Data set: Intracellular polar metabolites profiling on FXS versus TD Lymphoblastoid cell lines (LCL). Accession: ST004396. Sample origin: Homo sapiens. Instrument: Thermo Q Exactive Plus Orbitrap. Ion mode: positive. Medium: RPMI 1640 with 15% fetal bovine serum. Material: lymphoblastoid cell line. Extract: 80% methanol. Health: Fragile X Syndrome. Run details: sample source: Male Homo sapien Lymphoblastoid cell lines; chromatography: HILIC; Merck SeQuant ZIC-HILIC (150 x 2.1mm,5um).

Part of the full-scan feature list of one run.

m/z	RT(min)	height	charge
190.159	14.38	2.1e4	-
200.201	14.41	3.5e4	-
226.122	14.41	3.3e4	-
133.076	14.41	2.0e4	-
204.123	14.43	3.4e4	-
171.101	14.43	2.6e4	-
166.097	14.43	2.5e4	-
178.086	14.43	2.5e4	-
175.090	14.43	2.0e4	-
288.253	14.46	4.1e4	-
115.076	14.46	2.5e4	-
146.092	14.46	2.4e4	-
144.066	14.48	2.9e4	-
226.936	14.48	2.9e4	-
182.154	14.48	2.7e4	-
216.159	14.48	2.4e4	-
221.023	14.50	3.6e4	-
161.111	14.50	3.0e4	-
113.060	14.50	2.7e4	-
241.179	14.50	2.4e4	-
157.079	14.53	4.2e4	-
828.254	14.53	3.6e4	-
238.188	14.53	2.9e4	-
214.144	14.53	2.8e4	-
223.118	14.53	2.5e4	-
318.191	14.53	2.4e4	-
212.106	14.55	4.2e4	-
246.242	14.55	3.3e4	-
199.133	14.55	2.5e4	-
187.097	14.55	2.5e4	-
220.169	14.55	2.4e4	-
251.164	14.55	2.3e4	-
289.162	14.58	1.2e5	-
261.110	14.58	4.5e4	-
218.138	14.58	3.2e4	-
88.048	14.58	3.1e4	-
252.144	14.58	2.9e4	-
261.131	14.58	2.9e4	-
170.154	14.58	2.3e4	-
95.050	14.60	3.0e4	-
223.133	14.60	2.2e4	-
130.154	14.63	6.9e4	-
710.219	14.63	4.9e4	-
246.170	14.63	3.4e4	-
225.185	14.63	3.3e4	-
186.912	14.63	3.1e4	-
111.081	14.63	3.0e4	-
429.279	14.63	2.5e4	-
74.099	14.65	4.3e4	-
228.123	14.65	3.1e4	-
104.111	14.65	2.7e4	-
188.092	14.65	2.5e4	-
255.195	14.65	2.3e4	-
105.074	14.65	2.1e4	-
190.126	14.67	3.3e4	-
152.082	14.70	3.0e4	-
256.191	14.70	2.7e4	-
237.169	14.70	2.5e4	-
236.164	14.72	2.5e4	-
303.920	14.75	2.9e4	-
181.097	14.75	2.2e4	-
140.118	14.77	3.8e4	-
165.102	14.77	3.1e4	-
157.028	14.77	2.8e4	-
145.985	14.77	2.8e4	-
126.078	14.80	2.6e4	-
196.133	14.82	2.5e4	-
178.086	14.82	2.4e4	-
197.153	14.82	2.3e4	-
202.921	14.82	2.2e4	-
130.154	14.85	7.5e4	-
259.963	14.85	3.3e4	-
377.229	14.85	3.0e4	-
198.007	14.85	2.8e4	-
123.092	14.85	2.6e4	-
124.044	14.87	4.0e4	-
166.097	14.87	3.2e4	-
183.186	14.87	2.2e4	-
130.174	14.89	3.3e4	-
272.222	14.89	3.2e4	-
126.128	14.89	2.7e4	-
182.023	14.89	2.6e4	-
127.112	14.89	2.6e4	-
273.189	14.89	2.1e4	-
245.136	14.92	1.6e5	-
298.237	14.92	3.6e4	-
228.159	14.92	3.5e4	-
209.138	14.92	2.8e4	-
117.091	14.92	2.7e4	-
106.065	14.92	2.3e4	-
197.117	14.92	2.2e4	-
171.157	14.94	3.3e4	-
126.103	14.94	2.4e4	-
256.190	14.94	2.4e4	-
254.175	14.97	3.5e4	-
165.112	14.97	3.4e4	-
186.185	14.97	3.3e4	-
164.120	14.97	2.5e4	-
220.169	14.97	2.4e4	-
827.919	14.99	3.1e4	-
212.087	14.99	3.1e4	-
181.031	15.02	5.3e4	-
828.087	15.02	4.1e4	-
110.097	15.02	3.2e4	-
135.080	15.02	3.1e4	-
429.278	15.02	2.6e4	-
198.017	15.02	2.6e4	-
228.196	15.04	3.0e4	-
117.074	15.04	2.4e4	-
223.169	15.06	3.5e4	-
219.983	15.09	2.7e4	-
182.190	15.09	2.4e4	-
130.154	15.11	6.9e4	-
145.101	15.11	2.4e4	-
124.044	15.14	5.4e4	-
74.099	15.14	4.6e4	-
114.111	15.14	3.4e4	-
130.144	15.14	3.3e4	-
127.075	15.14	3.0e4	-
208.133	15.16	4.1e4	-
143.107	15.16	3.1e4	-
218.138	15.16	2.2e4	-
120.064	15.19	2.9e4	-
186.912	15.19	2.7e4	-
238.180	15.19	2.5e4	-
340.267	15.21	3.0e4	-
213.148	15.21	3.0e4	-
290.269	15.21	2.6e4	-
256.190	15.21	2.6e4	-
140.971	15.21	2.0e4	-
186.076	15.21	2.0e4	-
217.105	15.23	6.0e4	-
127.112	15.23	2.7e4	-
312.238	15.23	2.6e4	-
190.159	15.23	2.5e4	-
252.144	15.26	3.1e4	-
216.159	15.26	2.8e4	-
219.983	15.26	2.4e4	-
313.175	15.26	2.3e4	-
709.790	15.31	5.9e4	-
169.097	15.31	3.4e4	-
88.048	15.31	3.0e4	-
196.133	15.31	2.6e4	-
176.143	15.31	2.6e4	-
199.170	15.31	2.4e4	-
220.925	15.31	2.3e4	-
230.139	15.31	1.9e4	-
222.149	15.33	3.1e4	-
187.108	15.33	2.8e4	-
160.133	15.33	2.8e4	-
198.017	15.33	2.6e4	-
140.143	15.33	2.5e4	-
147.055	15.33	2.2e4	-
225.148	15.36	3.7e4	-
236.149	15.36	3.0e4	-
138.128	15.36	2.9e4	-
157.028	15.36	2.7e4	-
241.179	15.36	2.4e4	-
228.123	15.38	2.8e4	-
151.075	15.38	2.4e4	-
192.102	15.38	2.3e4	-
212.084	15.41	3.9e4	-
221.074	15.41	3.3e4	-
179.107	15.41	2.7e4	-
241.184	15.41	2.1e4	-
149.132	15.41	1.9e4	-
130.154	15.43	8.4e4	-
157.988	15.43	3.3e4	-
182.024	15.43	3.2e4	-
124.052	15.43	2.9e4	-
195.974	15.43	2.8e4	-
203.183	15.43	2.3e4	-
152.100	15.45	3.5e4	-
126.128	15.45	3.2e4	-
171.141	15.45	2.7e4	-
244.033	15.45	2.4e4	-
197.008	15.48	4.5e4	-
258.206	15.48	3.3e4	-
270.206	15.48	2.4e4	-
710.219	15.50	6.2e4	-
389.345	15.50	3.3e4	-
237.169	15.50	2.9e4	-
102.055	15.50	2.9e4	-
262.907	15.50	2.6e4	-
165.112	15.50	2.6e4	-
134.060	15.50	2.5e4	-
115.076	15.50	2.4e4	-
206.117	15.50	2.3e4	-
200.201	15.53	3.0e4	-
166.097	15.53	2.8e4	-
215.223	15.53	2.6e4	-
145.101	15.53	2.5e4	-
209.138	15.58	2.9e4	-
107.071	15.58	2.9e4	-
286.212	15.58	2.4e4	-
228.196	15.60	2.8e4	-
164.120	15.60	2.7e4	-
187.108	15.60	2.6e4	-
87.056	15.62	3.4e4	-
144.065	15.62	3.1e4	-
